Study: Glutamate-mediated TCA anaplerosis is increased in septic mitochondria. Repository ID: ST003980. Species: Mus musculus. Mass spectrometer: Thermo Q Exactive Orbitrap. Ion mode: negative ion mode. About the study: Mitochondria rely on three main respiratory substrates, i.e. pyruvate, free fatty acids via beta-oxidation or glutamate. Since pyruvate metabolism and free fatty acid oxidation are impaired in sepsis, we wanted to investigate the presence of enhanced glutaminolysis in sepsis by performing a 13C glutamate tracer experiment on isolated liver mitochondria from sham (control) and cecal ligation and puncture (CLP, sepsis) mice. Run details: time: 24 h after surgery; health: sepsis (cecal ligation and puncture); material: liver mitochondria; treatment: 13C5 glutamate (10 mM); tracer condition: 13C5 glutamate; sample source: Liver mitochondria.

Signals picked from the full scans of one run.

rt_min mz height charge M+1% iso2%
5.16 141.104 2.6e5 - - -
5.17 405.188 4.6e5 1 11 -
5.17 294.110 2.2e5 - - -
5.20 156.103 1.3e6 - - -
5.20 232.139 1.3e6 - - -
5.25 283.128 2.3e5 - - -
5.26 143.119 4.7e5 - - -
5.27 169.099 3.5e5 - - -
5.29 157.135 3.4e5 - - -
5.30 181.010 3.1e5 - - -
5.30 213.125 3.1e5 - - -
5.34 102.976 4.0e5 - - -
5.38 258.147 2.4e6 1 13 -
5.38 301.131 2.3e5 - - -
5.39 300.194 3.5e5 1 16 -
5.41 217.120 3.7e6 1 9 -
5.45 221.025 2.5e5 - - -
5.46 151.059 4.8e5 - - -
5.56 127.015 9.3e5 - - -
5.57 101.025 6.3e5 - - -
5.59 212.076 5.4e6 - - -
5.61 147.045 5.9e5 1 10 -
5.62 338.124 2.5e5 1 14 -
5.63 208.085 2.4e6 1 3 -
5.63 246.075 2.5e5 - - -
5.64 203.068 2.1e6 1 8 -
5.66 208.065 1.3e6 - - -
5.71 244.131 2.5e6 1 10 -
5.71 140.108 1.4e6 - - -
5.71 156.103 1.4e6 - - -
5.72 189.052 7.8e5 1 8 -
5.73 127.015 8.7e5 - - -
5.73 103.040 8.4e5 - - -
5.73 89.025 6.5e5 - - -
5.74 215.141 1.4e6 - - -
5.78 173.045 2.6e6 - - -
5.78 140.108 1.5e6 - - -
5.78 75.009 8.8e5 - - -
5.78 132.030 4.2e5 - - -
5.78 341.080 3.2e5 - - -
5.78 341.089 2.3e5 - - -
5.79 231.136 3.0e6 - - -
5.79 187.109 4.8e5 1 10 -
5.80 148.041 7.0e5 - - -
5.82 232.139 3.3e5 - - -
5.83 215.141 2.9e6 1 10 -
5.83 156.103 1.4e6 - - -
5.83 208.065 1.2e6 - - -
5.83 75.009 8.4e5 - - -
5.84 121.030 7.7e5 - - -
5.84 280.177 2.7e5 - - -
5.89 222.100 1.9e6 1 3 -
5.89 159.103 9.5e5 - - -
5.89 148.041 7.2e5 - - -
5.89 89.025 6.5e5 - - -
5.89 101.025 5.4e5 - - -
5.89 173.093 3.0e5 - - -
5.90 159.078 4.7e5 1 7 -
5.90 391.136 2.9e5 - - -
5.93 153.067 1.1e6 - - -
5.98 140.108 1.5e6 - - -
5.98 148.041 7.6e5 - - -
5.98 105.066 2.5e5 - - -
6.03 151.060 1.8e6 - - -
6.03 132.049 1.6e6 - - -
6.03 140.108 1.3e6 - - -
6.03 146.046 8.3e5 - - -
6.03 208.065 3.7e5 - - -
6.03 157.091 7.9e5 - - -
6.04 151.112 2.5e5 - - -
6.06 238.095 1.1e6 - - -
6.07 233.078 2.1e6 1 10 -
6.07 146.046 1.8e6 - - -
6.07 87.045 1.1e6 - - -
6.08 219.063 2.0e6 1 7 -
6.08 89.043 2.5e5 - - -
6.09 151.605 5.0e5 - - -
6.11 132.049 5.1e6 1 18 10
6.11 146.046 3.0e6 1 7 3
6.11 911.407 2.0e6 1 8 -
6.11 759.341 2.0e6 1 8 -
6.11 835.374 1.7e6 1 11 -
6.11 607.273 1.4e6 - - -
6.11 134.036 1.3e6 - - -
6.11 121.030 8.0e5 - - -
6.11 103.040 7.6e5 - - -
6.11 94.030 6.9e5 - - -
6.11 149.056 6.9e5 - - -
6.11 758.839 5.7e5 1 26 -
6.11 834.872 5.0e5 1 36 -
6.11 151.606 4.8e5 - - -
6.11 455.204 4.6e5 - - -
6.11 910.403 3.7e5 2 118 -
6.11 88.059 3.2e5 - - -
6.11 682.806 2.6e5 - - -
6.11 986.937 2.1e5 - - -
6.12 105.066 2.3e6 1 16 21
6.12 302.130 1.2e6 - - -
6.12 683.307 9.0e5 - - -
6.12 987.439 6.1e5 - - -
6.12 150.523 5.1e5 2 23 -
6.12 102.056 4.6e5 - - -
6.12 305.138 2.6e5 - - -
6.13 104.054 2.5e5 - - -
6.14 212.076 4.9e6 - - -
6.14 151.068 1.0e6 - - -
6.15 151.066 3.4e6 - - -
6.15 167.058 2.4e5 - - -
6.16 151.067 1.4e6 - - -
6.16 151.070 5.5e5 - - -
6.19 274.105 1.6e6 1 12 -
6.19 151.113 2.4e5 - - -
6.20 246.074 5.6e5 - - -
6.21 75.009 9.7e5 - - -
6.23 212.076 5.2e6 - - -
6.23 87.045 1.1e6 - - -
6.27 159.103 9.9e5 - - -
6.27 278.115 5.4e5 - - -
6.30 260.089 4.9e6 1 10 1
6.32 203.068 9.1e5 1 9 -
6.32 105.038 6.5e5 - - -
6.32 160.117 6.4e5 - - -
6.32 324.112 5.9e5 - - -
6.32 341.080 4.2e5 - - -
6.32 434.142 4.1e5 1 12 -
6.32 499.168 3.4e5 - - -
6.32 341.089 2.5e5 - - -
6.32 141.067 2.4e5 - - -
6.33 185.057 8.0e5 1 9 -
6.33 102.038 4.3e5 - - -
6.33 102.976 3.5e5 - - -
6.33 205.110 2.7e5 - - -
6.33 121.033 2.5e5 - - -
6.34 215.141 7.8e5 - - -
6.35 132.030 3.5e6 - - -
6.35 521.150 3.2e5 - - -
6.36 347.097 2.2e6 - - -
6.36 255.061 2.5e5 - - -
6.36 363.062 2.4e5 - - -
6.37 369.079 5.7e5 - - -
6.37 225.050 2.2e5 - - -
6.39 141.017 4.3e6 - - -
6.39 99.009 3.0e5 - - -
6.40 229.084 6.6e5 1 10 -
6.41 208.065 1.1e6 - - -
6.42 233.066 1.6e6 - - -
6.42 148.041 6.9e5 - - -
6.43 167.021 6.9e5 - - -
6.43 233.054 3.4e5 - - -
6.43 119.035 3.2e5 - - -
6.44 243.099 8.2e5 1 12 -
6.44 249.031 4.5e5 - - -
6.44 151.066 3.7e5 - - -
6.45 277.093 2.5e5 - - -
6.46 172.042 2.1e5 - - -
6.47 219.051 2.4e5 - - -
6.51 306.083 1.6e6 - - -
6.51 328.065 4.2e5 - - -
6.51 280.177 2.9e5 - - -
6.52 114.020 2.9e5 - - -
6.53 136.044 7.9e5 - - -
6.53 88.041 5.3e5 - - -
6.53 214.034 3.4e5 - - -
6.54 287.051 3.3e5 - - -
6.58 274.105 2.1e6 1 10 -
6.58 274.093 3.0e5 - - -
6.58 421.147 2.3e5 - - -
6.59 141.017 5.3e6 - - -
6.59 269.076 4.1e5 - - -
6.59 296.087 3.2e5 - - -
6.59 251.108 2.6e5 - - -
6.64 140.108 1.9e6 - - -
6.64 156.103 1.7e6 - - -
6.64 211.034 5.1e5 - - -
6.64 236.016 4.9e5 - - -
6.65 171.042 4.6e5 1 7 -
6.66 119.035 3.2e5 - - -
6.77 132.067 2.2e5 - - -
6.78 217.084 4.2e6 1 8 1
6.78 239.066 1.5e6 - - -
6.78 272.162 9.1e5 - - -
6.78 199.073 6.2e5 1 10 -
6.78 241.045 5.5e5 1 8 -
6.78 246.074 2.8e5 1 11 33
6.78 228.063 2.5e5 - - -
6.79 255.048 1.5e6 - - -
6.79 201.052 4.7e5 1 12 -
6.79 219.063 4.0e5 - - -
6.85 119.035 3.1e5 - - -
6.87 133.052 3.2e6 - - -
6.90 333.108 6.0e5 - - -
6.94 133.052 2.7e6 - - -
6.94 337.052 2.6e5 - - -
6.97 333.060 4.3e5 1 12 -
6.98 322.188 5.5e5 - - -
6.99 231.136 4.8e5 - - -
7.01 361.139 3.9e5 1 17 -
7.02 262.167 6.1e5 - - -
7.03 279.136 4.3e6 1 15 1
7.04 293.152 2.9e5 1 16 -
